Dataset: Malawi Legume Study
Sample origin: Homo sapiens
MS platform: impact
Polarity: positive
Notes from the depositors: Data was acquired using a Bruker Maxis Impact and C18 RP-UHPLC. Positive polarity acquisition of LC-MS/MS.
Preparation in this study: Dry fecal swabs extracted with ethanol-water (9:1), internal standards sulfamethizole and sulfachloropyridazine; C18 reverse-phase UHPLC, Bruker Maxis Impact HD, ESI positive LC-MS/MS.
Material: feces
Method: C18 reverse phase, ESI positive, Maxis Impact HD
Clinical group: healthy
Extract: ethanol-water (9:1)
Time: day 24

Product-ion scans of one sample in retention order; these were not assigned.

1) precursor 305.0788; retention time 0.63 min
Peak: 96.089, Intensity: 0.09; Peak: 139.036, Intensity: 0.27; Peak: 144.047, Intensity: 0.15; Peak: 172.081, Intensity: 0.11; Peak: 175.077, Intensity: 0.10; Peak: 187.072, Intensity: 0.09; Peak: 190.051, Intensity: 0.16; Peak: 215.079, Intensity: 0.10; Peak: 259.072, Intensity: 0.11; Peak: 286.101, Intensity: 0.09; Peak: 286.170, Intensity: 0.11; Peak: 287.070, Intensity: 0.18; Peak: 297.056, Intensity: 0.10; Peak: 305.078, Intensity: 1.00

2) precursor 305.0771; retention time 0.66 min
Peak: 116.048, Intensity: 0.14; Peak: 128.049, Intensity: 0.07; Peak: 145.055, Intensity: 0.09; Peak: 172.038, Intensity: 0.13; Peak: 175.068, Intensity: 0.09; Peak: 187.144, Intensity: 0.08; Peak: 190.049, Intensity: 0.18; Peak: 191.063, Intensity: 0.09; Peak: 215.086, Intensity: 0.13; Peak: 226.891, Intensity: 0.05; Peak: 232.751, Intensity: 0.05; Peak: 276.906, Intensity: 0.06; Peak: 286.144, Intensity: 0.12; Peak: 305.078, Intensity: 1.00

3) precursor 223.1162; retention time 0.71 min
Peak: 106.074, Intensity: 0.04; Peak: 115.054, Intensity: 0.04; Peak: 118.066, Intensity: 0.04; Peak: 119.072, Intensity: 0.13; Peak: 132.083, Intensity: 0.04; Peak: 149.028, Intensity: 0.03; Peak: 158.088, Intensity: 0.07; Peak: 159.098, Intensity: 0.04; Peak: 176.108, Intensity: 1.00; Peak: 177.112, Intensity: 0.18; Peak: 184.030, Intensity: 0.05; Peak: 187.116, Intensity: 0.04; Peak: 189.972, Intensity: 0.04; Peak: 223.117, Intensity: 0.08

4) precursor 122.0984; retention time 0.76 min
Peak: 77.037, Intensity: 0.04; Peak: 97.029, Intensity: 0.04; Peak: 105.069, Intensity: 1.00; Peak: 106.074, Intensity: 0.08; Peak: 122.097, Intensity: 0.29

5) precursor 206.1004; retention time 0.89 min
Peak: 118.062, Intensity: 0.11; Peak: 119.071, Intensity: 0.03; Peak: 130.066, Intensity: 0.05; Peak: 132.084, Intensity: 0.13; Peak: 143.076, Intensity: 0.05; Peak: 144.080, Intensity: 0.09; Peak: 146.060, Intensity: 0.46; Peak: 147.064, Intensity: 0.05; Peak: 159.090, Intensity: 0.04; Peak: 170.061, Intensity: 0.05; Peak: 181.019, Intensity: 0.04; Peak: 188.071, Intensity: 1.00; Peak: 189.074, Intensity: 0.16; Peak: 206.100, Intensity: 0.05

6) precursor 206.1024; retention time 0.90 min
Peak: 115.053, Intensity: 0.03; Peak: 118.065, Intensity: 0.14; Peak: 119.067, Intensity: 0.02; Peak: 132.080, Intensity: 0.07; Peak: 142.063, Intensity: 0.03; Peak: 143.072, Intensity: 0.02; Peak: 144.081, Intensity: 0.08; Peak: 146.061, Intensity: 0.43; Peak: 147.065, Intensity: 0.03; Peak: 159.090, Intensity: 0.05; Peak: 170.061, Intensity: 0.06; Peak: 188.071, Intensity: 1.00; Peak: 189.074, Intensity: 0.12; Peak: 206.100, Intensity: 0.02

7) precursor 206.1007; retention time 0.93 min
Peak: 117.057, Intensity: 0.03; Peak: 118.066, Intensity: 0.12; Peak: 132.081, Intensity: 0.09; Peak: 142.069, Intensity: 0.04; Peak: 143.072, Intensity: 0.05; Peak: 144.081, Intensity: 0.10; Peak: 146.060, Intensity: 0.40; Peak: 147.063, Intensity: 0.03; Peak: 159.092, Intensity: 0.08; Peak: 170.062, Intensity: 0.06; Peak: 188.071, Intensity: 1.00; Peak: 189.075, Intensity: 0.11

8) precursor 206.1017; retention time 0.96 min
Peak: 115.055, Intensity: 0.02; Peak: 118.065, Intensity: 0.08; Peak: 132.082, Intensity: 0.04; Peak: 142.067, Intensity: 0.03; Peak: 143.072, Intensity: 0.02; Peak: 144.081, Intensity: 0.08; Peak: 146.061, Intensity: 0.28; Peak: 147.064, Intensity: 0.03; Peak: 159.092, Intensity: 0.07; Peak: 170.063, Intensity: 0.06; Peak: 188.071, Intensity: 1.00; Peak: 189.074, Intensity: 0.12; Peak: 190.077, Intensity: 0.02

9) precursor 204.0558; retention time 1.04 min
Peak: 118.066, Intensity: 0.04; Peak: 130.061, Intensity: 0.04; Peak: 132.085, Intensity: 0.05; Peak: 143.071, Intensity: 0.07; Peak: 144.086, Intensity: 0.05; Peak: 145.086, Intensity: 0.03; Peak: 146.060, Intensity: 0.28; Peak: 146.922, Intensity: 0.04; Peak: 147.063, Intensity: 0.08; Peak: 155.060, Intensity: 0.04; Peak: 156.017, Intensity: 0.03; Peak: 159.093, Intensity: 0.12; Peak: 171.094, Intensity: 0.03; Peak: 188.071, Intensity: 1.00

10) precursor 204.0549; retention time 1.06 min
Peak: 118.066, Intensity: 0.15; Peak: 127.055, Intensity: 0.05; Peak: 130.067, Intensity: 0.04; Peak: 133.040, Intensity: 0.07; Peak: 133.082, Intensity: 0.05; Peak: 136.125, Intensity: 0.04; Peak: 143.069, Intensity: 0.08; Peak: 144.081, Intensity: 0.15; Peak: 146.060, Intensity: 0.45; Peak: 158.927, Intensity: 0.04; Peak: 160.097, Intensity: 0.05; Peak: 163.001, Intensity: 0.06; Peak: 186.106, Intensity: 0.04; Peak: 188.072, Intensity: 1.00

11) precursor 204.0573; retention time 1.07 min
Peak: 84.036, Intensity: 0.07; Peak: 118.064, Intensity: 0.13; Peak: 121.101, Intensity: 0.04; Peak: 142.079, Intensity: 0.03; Peak: 143.074, Intensity: 0.07; Peak: 144.048, Intensity: 0.05; Peak: 144.080, Intensity: 0.06; Peak: 146.061, Intensity: 0.32; Peak: 159.087, Intensity: 0.06; Peak: 163.004, Intensity: 0.06; Peak: 181.007, Intensity: 0.03; Peak: 186.049, Intensity: 0.03; Peak: 188.071, Intensity: 1.00; Peak: 191.092, Intensity: 0.06

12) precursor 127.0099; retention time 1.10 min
Peak: 81.030, Intensity: 0.06; Peak: 82.066, Intensity: 0.07; Peak: 84.960, Intensity: 1.00; Peak: 99.040, Intensity: 0.06; Peak: 102.973, Intensity: 0.07; Peak: 109.030, Intensity: 0.05; Peak: 116.003, Intensity: 0.08; Peak: 119.000, Intensity: 0.07; Peak: 120.979, Intensity: 0.07

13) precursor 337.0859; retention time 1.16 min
Peak: 86.096, Intensity: 0.43; Peak: 130.067, Intensity: 1.00; Peak: 178.009, Intensity: 0.56; Peak: 178.986, Intensity: 0.44; Peak: 185.045, Intensity: 0.30; Peak: 207.033, Intensity: 0.41; Peak: 214.866, Intensity: 0.46; Peak: 223.924, Intensity: 0.56; Peak: 245.068, Intensity: 0.36; Peak: 308.901, Intensity: 0.62; Peak: 313.205, Intensity: 0.38; Peak: 331.211, Intensity: 0.82; Peak: 334.034, Intensity: 0.38; Peak: 335.223, Intensity: 0.41

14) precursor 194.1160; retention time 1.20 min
Peak: 83.081, Intensity: 0.07; Peak: 99.990, Intensity: 0.11; Peak: 107.038, Intensity: 0.05; Peak: 121.061, Intensity: 0.09; Peak: 128.978, Intensity: 0.07; Peak: 135.044, Intensity: 0.27; Peak: 150.193, Intensity: 0.08; Peak: 151.020, Intensity: 0.07; Peak: 153.044, Intensity: 0.09; Peak: 163.047, Intensity: 0.09; Peak: 169.073, Intensity: 0.07; Peak: 170.968, Intensity: 0.06; Peak: 172.982, Intensity: 0.08; Peak: 194.118, Intensity: 1.00

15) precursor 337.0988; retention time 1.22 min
Peak: 107.071, Intensity: 0.34; Peak: 161.093, Intensity: 0.34; Peak: 177.201, Intensity: 0.45; Peak: 186.121, Intensity: 0.36; Peak: 196.053, Intensity: 0.34; Peak: 235.863, Intensity: 0.34; Peak: 237.019, Intensity: 0.37; Peak: 244.998, Intensity: 0.58; Peak: 275.967, Intensity: 0.40; Peak: 300.867, Intensity: 0.46; Peak: 303.912, Intensity: 0.46; Peak: 304.163, Intensity: 0.46; Peak: 330.822, Intensity: 0.33; Peak: 331.213, Intensity: 1.00

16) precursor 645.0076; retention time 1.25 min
Peak: 149.022, Intensity: 0.33; Peak: 157.049, Intensity: 0.35; Peak: 211.908, Intensity: 0.35; Peak: 344.185, Intensity: 0.46; Peak: 416.051, Intensity: 0.49; Peak: 425.097, Intensity: 0.35; Peak: 431.438, Intensity: 0.41; Peak: 438.922, Intensity: 0.40; Peak: 441.522, Intensity: 0.36; Peak: 465.298, Intensity: 0.35; Peak: 501.360, Intensity: 0.38; Peak: 587.192, Intensity: 0.36; Peak: 622.029, Intensity: 0.40; Peak: 645.004, Intensity: 1.00

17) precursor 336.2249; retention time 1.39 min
Peak: 104.056, Intensity: 1.00; Peak: 179.036, Intensity: 0.89; Peak: 215.963, Intensity: 1.00; Peak: 217.042, Intensity: 0.63; Peak: 220.067, Intensity: 0.66; Peak: 229.056, Intensity: 0.89; Peak: 239.025, Intensity: 0.74; Peak: 247.019, Intensity: 0.74; Peak: 250.112, Intensity: 0.86; Peak: 294.919, Intensity: 0.63; Peak: 318.108, Intensity: 0.74; Peak: 325.847, Intensity: 0.66; Peak: 331.119, Intensity: 0.71; Peak: 331.209, Intensity: 0.94

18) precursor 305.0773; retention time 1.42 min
Peak: 101.058, Intensity: 0.07; Peak: 172.039, Intensity: 0.16; Peak: 173.019, Intensity: 0.10; Peak: 179.008, Intensity: 0.09; Peak: 190.055, Intensity: 0.21; Peak: 194.866, Intensity: 0.07; Peak: 215.083, Intensity: 0.11; Peak: 254.887, Intensity: 0.08; Peak: 263.048, Intensity: 0.11; Peak: 265.021, Intensity: 0.12; Peak: 267.207, Intensity: 0.08; Peak: 286.117, Intensity: 0.07; Peak: 303.198, Intensity: 0.10; Peak: 305.077, Intensity: 1.00

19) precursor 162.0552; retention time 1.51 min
Peak: 91.025, Intensity: 0.06; Peak: 99.045, Intensity: 0.07; Peak: 103.099, Intensity: 0.10; Peak: 109.028, Intensity: 0.06; Peak: 117.051, Intensity: 0.08; Peak: 130.019, Intensity: 0.07; Peak: 134.058, Intensity: 0.11; Peak: 137.026, Intensity: 0.10; Peak: 142.020, Intensity: 0.13; Peak: 144.043, Intensity: 0.07; Peak: 145.046, Intensity: 0.06; Peak: 149.058, Intensity: 0.09; Peak: 153.029, Intensity: 0.06; Peak: 162.057, Intensity: 1.00

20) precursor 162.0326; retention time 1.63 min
Peak: 106.065, Intensity: 0.42; Peak: 109.102, Intensity: 0.49; Peak: 116.050, Intensity: 0.99; Peak: 119.011, Intensity: 1.00; Peak: 132.967, Intensity: 0.29; Peak: 134.063, Intensity: 0.59; Peak: 137.005, Intensity: 0.52; Peak: 140.985, Intensity: 0.33; Peak: 143.068, Intensity: 0.29; Peak: 144.055, Intensity: 0.68; Peak: 147.083, Intensity: 0.26

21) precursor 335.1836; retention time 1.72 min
Peak: 131.086, Intensity: 0.83; Peak: 172.064, Intensity: 0.36; Peak: 215.028, Intensity: 0.46; Peak: 254.110, Intensity: 0.42; Peak: 255.140, Intensity: 0.36; Peak: 258.119, Intensity: 0.38; Peak: 269.065, Intensity: 0.65; Peak: 271.171, Intensity: 0.50; Peak: 275.941, Intensity: 0.53; Peak: 299.164, Intensity: 1.00; Peak: 301.083, Intensity: 0.44; Peak: 313.029, Intensity: 0.47; Peak: 313.225, Intensity: 0.44; Peak: 314.707, Intensity: 0.40

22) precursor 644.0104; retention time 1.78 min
Peak: 213.028, Intensity: 0.12; Peak: 331.217, Intensity: 0.14; Peak: 339.267, Intensity: 0.17; Peak: 384.009, Intensity: 0.09; Peak: 407.160, Intensity: 0.09; Peak: 427.922, Intensity: 0.10; Peak: 433.349, Intensity: 0.12; Peak: 455.085, Intensity: 0.10; Peak: 506.693, Intensity: 0.09; Peak: 507.444, Intensity: 0.12; Peak: 529.347, Intensity: 0.10; Peak: 554.859, Intensity: 0.09; Peak: 578.262, Intensity: 0.09; Peak: 644.015, Intensity: 1.00

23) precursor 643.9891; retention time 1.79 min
Peak: 203.104, Intensity: 0.80; Peak: 284.892, Intensity: 1.00; Peak: 310.946, Intensity: 0.75; Peak: 354.037, Intensity: 0.75; Peak: 369.082, Intensity: 0.72; Peak: 388.915, Intensity: 0.75; Peak: 446.928, Intensity: 0.75; Peak: 505.434, Intensity: 0.72; Peak: 513.034, Intensity: 0.75; Peak: 531.803, Intensity: 0.70; Peak: 536.328, Intensity: 0.75; Peak: 545.351, Intensity: 1.00; Peak: 576.470, Intensity: 0.80; Peak: 578.540, Intensity: 0.78

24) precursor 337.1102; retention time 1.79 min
Peak: 123.121, Intensity: 0.04; Peak: 162.964, Intensity: 0.04; Peak: 174.056, Intensity: 0.04; Peak: 201.071, Intensity: 0.06; Peak: 212.153, Intensity: 0.04; Peak: 223.147, Intensity: 0.05; Peak: 236.967, Intensity: 0.05; Peak: 265.999, Intensity: 0.04; Peak: 298.742, Intensity: 0.05; Peak: 303.094, Intensity: 0.05; Peak: 312.040, Intensity: 0.04; Peak: 315.211, Intensity: 0.06; Peak: 335.223, Intensity: 0.10; Peak: 337.107, Intensity: 1.00

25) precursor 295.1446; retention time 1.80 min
Peak: 84.044, Intensity: 0.21; Peak: 120.081, Intensity: 1.00; Peak: 121.084, Intensity: 0.09; Peak: 130.050, Intensity: 0.05; Peak: 131.052, Intensity: 0.05; Peak: 149.061, Intensity: 0.07; Peak: 166.087, Intensity: 0.79; Peak: 167.090, Intensity: 0.10; Peak: 186.092, Intensity: 0.14; Peak: 232.098, Intensity: 0.10; Peak: 249.132, Intensity: 0.03; Peak: 274.021, Intensity: 0.02; Peak: 278.101, Intensity: 0.07

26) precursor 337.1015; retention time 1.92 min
Peak: 130.065, Intensity: 0.38; Peak: 171.856, Intensity: 0.05; Peak: 176.066, Intensity: 0.07; Peak: 178.933, Intensity: 0.04; Peak: 250.944, Intensity: 0.04; Peak: 269.035, Intensity: 0.04; Peak: 301.059, Intensity: 0.04; Peak: 308.905, Intensity: 0.04; Peak: 314.198, Intensity: 0.05; Peak: 321.187, Intensity: 0.07; Peak: 330.919, Intensity: 0.06; Peak: 332.906, Intensity: 0.05; Peak: 335.017, Intensity: 0.07; Peak: 337.105, Intensity: 1.00

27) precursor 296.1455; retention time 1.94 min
Peak: 84.043, Intensity: 0.23; Peak: 107.049, Intensity: 0.03; Peak: 120.081, Intensity: 0.85; Peak: 121.085, Intensity: 0.06; Peak: 130.049, Intensity: 0.07; Peak: 131.050, Intensity: 0.07; Peak: 136.076, Intensity: 0.04; Peak: 166.087, Intensity: 1.00; Peak: 167.088, Intensity: 0.08; Peak: 186.092, Intensity: 0.07; Peak: 232.096, Intensity: 0.08; Peak: 277.118, Intensity: 0.02; Peak: 278.103, Intensity: 0.16; Peak: 278.168, Intensity: 0.02

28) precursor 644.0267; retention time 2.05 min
Peak: 185.092, Intensity: 0.69; Peak: 201.138, Intensity: 0.69; Peak: 230.106, Intensity: 0.60; Peak: 298.171, Intensity: 0.67; Peak: 439.194, Intensity: 0.67; Peak: 443.045, Intensity: 0.63; Peak: 467.395, Intensity: 0.92; Peak: 496.810, Intensity: 0.60; Peak: 497.147, Intensity: 0.60; Peak: 507.062, Intensity: 0.65; Peak: 582.447, Intensity: 0.60; Peak: 587.877, Intensity: 0.67; Peak: 609.458, Intensity: 1.00; Peak: 623.535, Intensity: 0.69

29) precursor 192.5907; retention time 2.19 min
Peak: 84.949, Intensity: 0.04; Peak: 113.945, Intensity: 0.04; Peak: 128.049, Intensity: 0.03; Peak: 129.061, Intensity: 0.03; Peak: 135.043, Intensity: 0.03; Peak: 146.020, Intensity: 0.04; Peak: 146.060, Intensity: 1.00; Peak: 147.062, Intensity: 0.19; Peak: 161.058, Intensity: 0.05; Peak: 164.987, Intensity: 0.04; Peak: 167.982, Intensity: 0.03; Peak: 168.955, Intensity: 0.05; Peak: 169.043, Intensity: 0.03; Peak: 174.053, Intensity: 0.14

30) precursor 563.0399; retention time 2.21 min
Peak: 156.013, Intensity: 0.04; Peak: 215.149, Intensity: 0.03; Peak: 271.030, Intensity: 0.06; Peak: 285.908, Intensity: 0.02; Peak: 292.964, Intensity: 0.03; Peak: 293.014, Intensity: 1.00; Peak: 294.015, Intensity: 0.12; Peak: 294.980, Intensity: 0.03; Peak: 295.013, Intensity: 0.13; Peak: 295.125, Intensity: 0.04; Peak: 311.027, Intensity: 0.09; Peak: 313.027, Intensity: 0.02; Peak: 345.001, Intensity: 0.02; Peak: 495.439, Intensity: 0.02

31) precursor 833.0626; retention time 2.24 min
Peak: 271.030, Intensity: 0.04; Peak: 293.014, Intensity: 1.00; Peak: 294.014, Intensity: 0.16; Peak: 295.012, Intensity: 0.11; Peak: 311.027, Intensity: 0.10; Peak: 563.036, Intensity: 0.17; Peak: 564.041, Intensity: 0.08

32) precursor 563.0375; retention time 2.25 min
Peak: 120.087, Intensity: 0.03; Peak: 153.014, Intensity: 0.03; Peak: 166.089, Intensity: 0.06; Peak: 187.146, Intensity: 0.03; Peak: 239.100, Intensity: 0.03; Peak: 264.980, Intensity: 0.03; Peak: 271.034, Intensity: 0.03; Peak: 293.015, Intensity: 1.00; Peak: 294.017, Intensity: 0.15; Peak: 295.010, Intensity: 0.11; Peak: 295.111, Intensity: 0.04; Peak: 309.040, Intensity: 0.03; Peak: 350.037, Intensity: 0.03; Peak: 407.041, Intensity: 0.04

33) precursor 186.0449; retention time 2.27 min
Peak: 91.055, Intensity: 0.07; Peak: 105.070, Intensity: 0.29; Peak: 107.029, Intensity: 0.13; Peak: 116.030, Intensity: 0.07; Peak: 121.024, Intensity: 0.33; Peak: 130.028, Intensity: 1.00; Peak: 139.034, Intensity: 0.36; Peak: 155.044, Intensity: 0.05; Peak: 163.042, Intensity: 0.12; Peak: 164.050, Intensity: 0.16; Peak: 173.053, Intensity: 0.09; Peak: 177.043, Intensity: 0.07; Peak: 181.945, Intensity: 0.06; Peak: 186.048, Intensity: 0.19

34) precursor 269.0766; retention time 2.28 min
Peak: 92.050, Intensity: 0.18; Peak: 107.021, Intensity: 0.05; Peak: 108.044, Intensity: 0.15; Peak: 116.030, Intensity: 0.12; Peak: 121.022, Intensity: 0.21; Peak: 121.068, Intensity: 0.06; Peak: 130.027, Intensity: 0.22; Peak: 139.031, Intensity: 0.07; Peak: 155.042, Intensity: 0.06; Peak: 156.012, Intensity: 1.00; Peak: 164.048, Intensity: 0.07; Peak: 177.037, Intensity: 0.08; Peak: 186.044, Intensity: 0.31; Peak: 195.039, Intensity: 0.16

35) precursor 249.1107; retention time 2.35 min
Peak: 112.112, Intensity: 0.08; Peak: 115.107, Intensity: 0.06; Peak: 119.049, Intensity: 0.05; Peak: 155.118, Intensity: 0.25; Peak: 179.084, Intensity: 0.05; Peak: 207.079, Intensity: 0.05; Peak: 221.871, Intensity: 0.06; Peak: 225.091, Intensity: 0.43; Peak: 226.099, Intensity: 0.06; Peak: 227.148, Intensity: 0.10; Peak: 229.204, Intensity: 0.29; Peak: 230.208, Intensity: 0.06; Peak: 240.142, Intensity: 0.07; Peak: 249.113, Intensity: 1.00

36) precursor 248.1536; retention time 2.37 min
Peak: 92.935, Intensity: 0.09; Peak: 106.991, Intensity: 0.09; Peak: 111.107, Intensity: 0.09; Peak: 120.059, Intensity: 0.13; Peak: 155.117, Intensity: 0.46; Peak: 179.081, Intensity: 0.11; Peak: 203.225, Intensity: 0.08; Peak: 224.037, Intensity: 0.11; Peak: 225.089, Intensity: 0.62; Peak: 226.091, Intensity: 0.14; Peak: 227.146, Intensity: 0.12; Peak: 229.079, Intensity: 0.11; Peak: 229.204, Intensity: 0.39; Peak: 248.153, Intensity: 1.00

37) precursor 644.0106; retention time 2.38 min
Peak: 96.996, Intensity: 0.09; Peak: 198.123, Intensity: 0.08; Peak: 295.081, Intensity: 0.08; Peak: 304.057, Intensity: 0.16; Peak: 360.145, Intensity: 0.08; Peak: 365.062, Intensity: 0.11; Peak: 386.071, Intensity: 0.08; Peak: 391.046, Intensity: 0.09; Peak: 429.117, Intensity: 0.14; Peak: 453.025, Intensity: 0.09; Peak: 456.974, Intensity: 0.09; Peak: 533.739, Intensity: 0.09; Peak: 606.534, Intensity: 0.12; Peak: 644.012, Intensity: 1.00

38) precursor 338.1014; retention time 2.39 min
Peak: 86.098, Intensity: 0.64; Peak: 97.101, Intensity: 0.68; Peak: 115.039, Intensity: 0.64; Peak: 117.995, Intensity: 0.73; Peak: 132.101, Intensity: 0.73; Peak: 169.137, Intensity: 0.73; Peak: 186.051, Intensity: 0.75; Peak: 196.113, Intensity: 0.84; Peak: 205.130, Intensity: 0.66; Peak: 210.982, Intensity: 0.64; Peak: 227.030, Intensity: 0.91; Peak: 248.978, Intensity: 0.73; Peak: 308.933, Intensity: 1.00; Peak: 336.083, Intensity: 0.75

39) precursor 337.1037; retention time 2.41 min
Peak: 116.068, Intensity: 0.06; Peak: 147.988, Intensity: 0.07; Peak: 156.982, Intensity: 0.06; Peak: 159.037, Intensity: 0.05; Peak: 167.073, Intensity: 0.06; Peak: 191.034, Intensity: 0.05; Peak: 206.991, Intensity: 0.05; Peak: 211.027, Intensity: 0.06; Peak: 231.033, Intensity: 0.07; Peak: 261.034, Intensity: 0.08; Peak: 314.093, Intensity: 0.07; Peak: 317.188, Intensity: 0.10; Peak: 321.120, Intensity: 0.06; Peak: 337.103, Intensity: 1.00

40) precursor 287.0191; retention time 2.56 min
Peak: 92.049, Intensity: 0.54; Peak: 111.114, Intensity: 0.12; Peak: 138.125, Intensity: 0.11; Peak: 156.011, Intensity: 1.00; Peak: 157.015, Intensity: 0.24; Peak: 158.016, Intensity: 0.12; Peak: 191.104, Intensity: 0.11; Peak: 193.086, Intensity: 0.11; Peak: 219.988, Intensity: 0.11; Peak: 250.155, Intensity: 0.09; Peak: 267.162, Intensity: 0.14; Peak: 277.114, Intensity: 0.10; Peak: 285.027, Intensity: 0.09; Peak: 287.017, Intensity: 0.37

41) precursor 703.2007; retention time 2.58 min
Peak: 162.057, Intensity: 1.00; Peak: 163.059, Intensity: 0.12; Peak: 190.048, Intensity: 0.30; Peak: 195.118, Intensity: 0.10; Peak: 204.067, Intensity: 0.10; Peak: 208.061, Intensity: 0.23; Peak: 316.085, Intensity: 0.19; Peak: 326.056, Intensity: 0.13; Peak: 334.094, Intensity: 0.16; Peak: 516.123, Intensity: 0.13; Peak: 581.533, Intensity: 0.11; Peak: 644.022, Intensity: 0.11; Peak: 667.169, Intensity: 0.10; Peak: 703.196, Intensity: 0.38

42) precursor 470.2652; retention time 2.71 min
Peak: 140.071, Intensity: 0.11; Peak: 147.044, Intensity: 0.39; Peak: 176.110, Intensity: 0.09; Peak: 236.129, Intensity: 0.86; Peak: 237.135, Intensity: 0.07; Peak: 277.192, Intensity: 0.09; Peak: 307.196, Intensity: 0.11; Peak: 324.227, Intensity: 0.28; Peak: 325.231, Intensity: 0.13; Peak: 340.022, Intensity: 0.07; Peak: 353.978, Intensity: 0.09; Peak: 407.968, Intensity: 0.09; Peak: 435.141, Intensity: 0.09; Peak: 470.260, Intensity: 1.00

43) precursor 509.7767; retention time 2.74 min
Peak: 187.108, Intensity: 1.00; Peak: 201.011, Intensity: 0.10; Peak: 212.009, Intensity: 0.12; Peak: 215.036, Intensity: 0.14; Peak: 219.020, Intensity: 0.12; Peak: 230.184, Intensity: 0.14; Peak: 267.131, Intensity: 0.11; Peak: 271.006, Intensity: 0.10; Peak: 351.691, Intensity: 0.10; Peak: 354.158, Intensity: 0.10; Peak: 412.062, Intensity: 0.11; Peak: 421.170, Intensity: 0.10; Peak: 441.227, Intensity: 0.12; Peak: 507.274, Intensity: 0.11

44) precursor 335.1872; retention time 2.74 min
Peak: 115.040, Intensity: 0.71; Peak: 118.002, Intensity: 0.63; Peak: 120.081, Intensity: 0.82; Peak: 189.048, Intensity: 0.65; Peak: 228.082, Intensity: 0.82; Peak: 266.961, Intensity: 0.65; Peak: 271.159, Intensity: 0.65; Peak: 284.086, Intensity: 0.98; Peak: 301.171, Intensity: 0.67; Peak: 305.138, Intensity: 0.73; Peak: 313.212, Intensity: 0.94; Peak: 318.189, Intensity: 0.69; Peak: 320.058, Intensity: 1.00; Peak: 330.931, Intensity: 0.80

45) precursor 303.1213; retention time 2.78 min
Peak: 86.097, Intensity: 0.08; Peak: 111.108, Intensity: 0.08; Peak: 141.105, Intensity: 0.07; Peak: 144.098, Intensity: 0.06; Peak: 146.991, Intensity: 0.08; Peak: 147.128, Intensity: 0.09; Peak: 158.117, Intensity: 0.06; Peak: 175.108, Intensity: 0.08; Peak: 181.111, Intensity: 0.06; Peak: 263.126, Intensity: 0.12; Peak: 279.879, Intensity: 0.06; Peak: 285.114, Intensity: 0.07; Peak: 300.133, Intensity: 0.06; Peak: 303.122, Intensity: 1.00

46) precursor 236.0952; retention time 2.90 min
Peak: 84.952, Intensity: 0.05; Peak: 116.002, Intensity: 0.05; Peak: 123.083, Intensity: 0.05; Peak: 134.060, Intensity: 0.09; Peak: 144.046, Intensity: 0.08; Peak: 162.055, Intensity: 1.00; Peak: 163.059, Intensity: 0.33; Peak: 166.051, Intensity: 0.06; Peak: 188.077, Intensity: 0.06; Peak: 190.055, Intensity: 0.17; Peak: 209.090, Intensity: 0.05; Peak: 221.057, Intensity: 0.06; Peak: 229.990, Intensity: 0.05; Peak: 236.094, Intensity: 0.24

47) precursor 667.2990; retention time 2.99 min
Peak: 279.118, Intensity: 0.16; Peak: 309.121, Intensity: 0.21; Peak: 310.129, Intensity: 0.19; Peak: 337.117, Intensity: 0.75; Peak: 338.131, Intensity: 0.27; Peak: 339.133, Intensity: 0.33; Peak: 475.169, Intensity: 0.18; Peak: 510.222, Intensity: 0.55; Peak: 511.230, Intensity: 0.17; Peak: 615.238, Intensity: 0.27; Peak: 616.248, Intensity: 0.19; Peak: 622.016, Intensity: 0.20; Peak: 647.271, Intensity: 0.49; Peak: 667.298, Intensity: 1.00

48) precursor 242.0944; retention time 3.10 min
Peak: 137.060, Intensity: 0.35; Peak: 144.962, Intensity: 0.07; Peak: 160.989, Intensity: 0.10; Peak: 165.087, Intensity: 0.08; Peak: 179.006, Intensity: 0.12; Peak: 188.962, Intensity: 0.09; Peak: 191.012, Intensity: 0.08; Peak: 197.016, Intensity: 0.08; Peak: 200.052, Intensity: 0.11; Peak: 214.067, Intensity: 0.09; Peak: 218.019, Intensity: 0.09; Peak: 220.144, Intensity: 0.08; Peak: 237.146, Intensity: 0.09; Peak: 242.096, Intensity: 1.00

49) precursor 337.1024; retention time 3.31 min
Peak: 125.016, Intensity: 0.08; Peak: 136.013, Intensity: 0.07; Peak: 144.043, Intensity: 0.07; Peak: 171.066, Intensity: 0.07; Peak: 174.986, Intensity: 0.06; Peak: 208.962, Intensity: 0.07; Peak: 219.904, Intensity: 0.06; Peak: 241.093, Intensity: 0.06; Peak: 244.146, Intensity: 0.07; Peak: 277.949, Intensity: 0.10; Peak: 299.085, Intensity: 0.07; Peak: 316.052, Intensity: 0.12; Peak: 333.128, Intensity: 0.08; Peak: 337.106, Intensity: 1.00

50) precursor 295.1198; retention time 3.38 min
Peak: 87.041, Intensity: 0.13; Peak: 120.081, Intensity: 1.00; Peak: 130.058, Intensity: 0.14; Peak: 166.087, Intensity: 0.92; Peak: 167.088, Intensity: 0.19; Peak: 186.090, Intensity: 0.13; Peak: 187.101, Intensity: 0.11; Peak: 203.079, Intensity: 0.14; Peak: 204.889, Intensity: 0.13; Peak: 229.049, Intensity: 0.11; Peak: 232.094, Intensity: 0.19; Peak: 268.950, Intensity: 0.12; Peak: 275.909, Intensity: 0.11; Peak: 277.234, Intensity: 0.15

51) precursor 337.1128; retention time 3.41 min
Peak: 135.047, Intensity: 0.80; Peak: 139.008, Intensity: 0.67; Peak: 165.029, Intensity: 0.63; Peak: 198.005, Intensity: 0.75; Peak: 218.976, Intensity: 0.85; Peak: 233.035, Intensity: 0.85; Peak: 271.209, Intensity: 0.92; Peak: 273.996, Intensity: 0.65; Peak: 275.130, Intensity: 0.63; Peak: 289.223, Intensity: 0.82; Peak: 300.143, Intensity: 0.65; Peak: 301.721, Intensity: 0.98; Peak: 311.959, Intensity: 1.00; Peak: 335.207, Intensity: 0.75

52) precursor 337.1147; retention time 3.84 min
Peak: 86.100, Intensity: 0.35; Peak: 116.004, Intensity: 0.48; Peak: 125.085, Intensity: 0.38; Peak: 158.931, Intensity: 0.35; Peak: 253.976, Intensity: 0.39; Peak: 276.128, Intensity: 0.52; Peak: 304.004, Intensity: 0.39; Peak: 309.030, Intensity: 0.38; Peak: 315.128, Intensity: 0.45; Peak: 317.199, Intensity: 0.58; Peak: 322.128, Intensity: 0.54; Peak: 325.853, Intensity: 0.37; Peak: 331.214, Intensity: 1.00; Peak: 335.243, Intensity: 0.35

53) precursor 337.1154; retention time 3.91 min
Peak: 125.079, Intensity: 0.76; Peak: 191.110, Intensity: 0.45; Peak: 209.935, Intensity: 0.47; Peak: 246.141, Intensity: 0.42; Peak: 253.037, Intensity: 0.51; Peak: 263.069, Intensity: 0.56; Peak: 307.175, Intensity: 0.69; Peak: 316.662, Intensity: 0.62; Peak: 318.151, Intensity: 0.58; Peak: 324.134, Intensity: 0.80; Peak: 329.174, Intensity: 0.60; Peak: 331.222, Intensity: 1.00; Peak: 335.003, Intensity: 0.55; Peak: 335.137, Intensity: 1.00

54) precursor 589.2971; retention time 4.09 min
Peak: 331.172, Intensity: 0.09; Peak: 333.183, Intensity: 0.07; Peak: 343.166, Intensity: 1.00; Peak: 344.170, Intensity: 0.28; Peak: 346.192, Intensity: 0.16; Peak: 406.204, Intensity: 0.11; Peak: 462.213, Intensity: 0.14; Peak: 463.203, Intensity: 0.12; Peak: 464.220, Intensity: 0.34; Peak: 465.230, Intensity: 0.14; Peak: 466.232, Intensity: 0.13; Peak: 467.244, Intensity: 0.11; Peak: 587.288, Intensity: 0.29; Peak: 589.300, Intensity: 0.53

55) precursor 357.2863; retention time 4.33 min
Peak: 81.070, Intensity: 1.00; Peak: 84.963, Intensity: 0.71; Peak: 121.101, Intensity: 0.87; Peak: 145.102, Intensity: 0.62; Peak: 161.136, Intensity: 0.96; Peak: 175.145, Intensity: 0.76; Peak: 177.127, Intensity: 0.84; Peak: 215.183, Intensity: 0.69; Peak: 247.159, Intensity: 0.64; Peak: 248.169, Intensity: 0.82; Peak: 252.859, Intensity: 1.00; Peak: 266.103, Intensity: 0.76; Peak: 286.855, Intensity: 0.69; Peak: 326.242, Intensity: 0.75

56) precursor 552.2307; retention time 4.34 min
Peak: 163.147, Intensity: 0.11; Peak: 395.230, Intensity: 0.37; Peak: 396.225, Intensity: 0.19; Peak: 413.239, Intensity: 0.65; Peak: 414.240, Intensity: 0.22; Peak: 429.225, Intensity: 0.19; Peak: 431.257, Intensity: 0.34; Peak: 432.255, Intensity: 0.12; Peak: 450.263, Intensity: 0.18; Peak: 493.189, Intensity: 0.29; Peak: 494.198, Intensity: 0.13; Peak: 511.202, Intensity: 0.45; Peak: 529.217, Intensity: 1.00; Peak: 530.216, Intensity: 0.28

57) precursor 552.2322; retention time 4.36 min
Peak: 163.148, Intensity: 0.08; Peak: 251.092, Intensity: 0.08; Peak: 369.212, Intensity: 0.09; Peak: 395.223, Intensity: 0.26; Peak: 396.233, Intensity: 0.07; Peak: 413.238, Intensity: 0.42; Peak: 414.235, Intensity: 0.16; Peak: 431.253, Intensity: 0.22; Peak: 493.195, Intensity: 0.20; Peak: 494.190, Intensity: 0.17; Peak: 511.199, Intensity: 0.29; Peak: 529.213, Intensity: 1.00; Peak: 530.221, Intensity: 0.39; Peak: 531.204, Intensity: 0.08

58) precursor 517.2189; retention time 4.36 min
Peak: 142.940, Intensity: 1.00; Peak: 144.949, Intensity: 0.12; Peak: 162.113, Intensity: 0.17; Peak: 178.120, Intensity: 0.10; Peak: 341.049, Intensity: 0.09; Peak: 382.091, Intensity: 0.11; Peak: 399.353, Intensity: 0.13; Peak: 402.002, Intensity: 0.10; Peak: 423.059, Intensity: 0.11; Peak: 442.276, Intensity: 0.10; Peak: 476.942, Intensity: 0.11; Peak: 481.297, Intensity: 0.10; Peak: 496.465, Intensity: 0.12; Peak: 517.225, Intensity: 0.34

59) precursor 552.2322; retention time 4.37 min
Peak: 201.163, Intensity: 0.08; Peak: 251.099, Intensity: 0.10; Peak: 395.227, Intensity: 0.30; Peak: 413.237, Intensity: 0.50; Peak: 414.244, Intensity: 0.09; Peak: 431.245, Intensity: 0.19; Peak: 493.200, Intensity: 0.19; Peak: 494.201, Intensity: 0.08; Peak: 511.207, Intensity: 0.34; Peak: 512.202, Intensity: 0.14; Peak: 529.131, Intensity: 0.09; Peak: 529.215, Intensity: 1.00; Peak: 530.218, Intensity: 0.20; Peak: 550.383, Intensity: 0.08

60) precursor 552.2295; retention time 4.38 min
Peak: 163.149, Intensity: 0.06; Peak: 395.226, Intensity: 0.19; Peak: 413.236, Intensity: 0.25; Peak: 414.242, Intensity: 0.11; Peak: 431.251, Intensity: 0.16; Peak: 493.195, Intensity: 0.22; Peak: 497.332, Intensity: 0.05; Peak: 511.207, Intensity: 0.29; Peak: 512.205, Intensity: 0.07; Peak: 513.215, Intensity: 0.05; Peak: 529.214, Intensity: 1.00; Peak: 530.220, Intensity: 0.24; Peak: 531.225, Intensity: 0.09; Peak: 532.374, Intensity: 0.06
